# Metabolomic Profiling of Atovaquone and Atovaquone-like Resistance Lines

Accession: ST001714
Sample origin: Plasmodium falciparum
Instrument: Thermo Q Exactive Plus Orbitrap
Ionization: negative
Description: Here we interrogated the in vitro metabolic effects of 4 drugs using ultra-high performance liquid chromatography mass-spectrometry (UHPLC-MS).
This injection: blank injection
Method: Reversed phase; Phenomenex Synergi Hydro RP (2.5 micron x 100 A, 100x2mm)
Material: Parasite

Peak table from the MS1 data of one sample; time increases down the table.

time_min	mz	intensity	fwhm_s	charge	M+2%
12.68	228.124	1.3e5	14	-	-
12.68	256.119	1.0e5	12	-	-
12.71	255.121	5.5e4	14	-	-
12.73	112.040	2.2e5	10	-	-
12.73	194.043	1.1e5	9	-	-
12.73	189.094	1.1e5	14	-	-
12.73	127.040	9.4e4	36	-	-
12.73	292.096	9.2e4	9	-	-
12.73	245.151	7.1e4	30	-	-
12.73	144.066	6.5e4	16	-	-
12.73	118.059	5.8e4	16	-	-
12.73	113.022	5.2e4	25	-	-
12.73	303.076	5.1e4	13	-	-
12.77	348.203	6.3e4	16	-	-
12.79	188.093	1.1e5	19	-	-
12.79	304.213	6.3e4	13	-	-
12.80	175.061	1.1e5	17	-	-
12.80	238.085	1.1e5	17	-	-
12.83	212.911	6.9e4	10	-	-
12.84	189.040	5.7e4	22	-	-
12.86	387.287	8.9e4	30	-	-
12.86	194.119	5.6e4	27	-	-
12.87	290.197	2.0e5	25	1	-
12.87	272.223	2.0e5	16	-	-
12.87	194.989	1.8e5	10	-	-
12.87	161.045	8.1e4	7	-	-
12.87	266.153	7.5e4	20	-	-
12.87	271.203	4.9e4	19	-	-
12.93	259.211	2.1e5	15	-	-
12.93	340.210	7.6e4	19	-	-
12.95	241.192	8.3e4	20	-	-
12.97	187.098	9.2e4	9	-	-
12.97	364.232	4.9e4	13	-	-
12.98	286.239	2.6e5	10	1	-
12.98	203.093	1.0e5	51	-	-
12.98	320.206	9.8e4	28	-	-
12.98	254.176	5.9e4	13	-	-
12.98	319.209	5.6e4	20	-	-
13.02	168.067	2.2e5	151	-	-
13.06	324.185	6.0e4	16	-	-
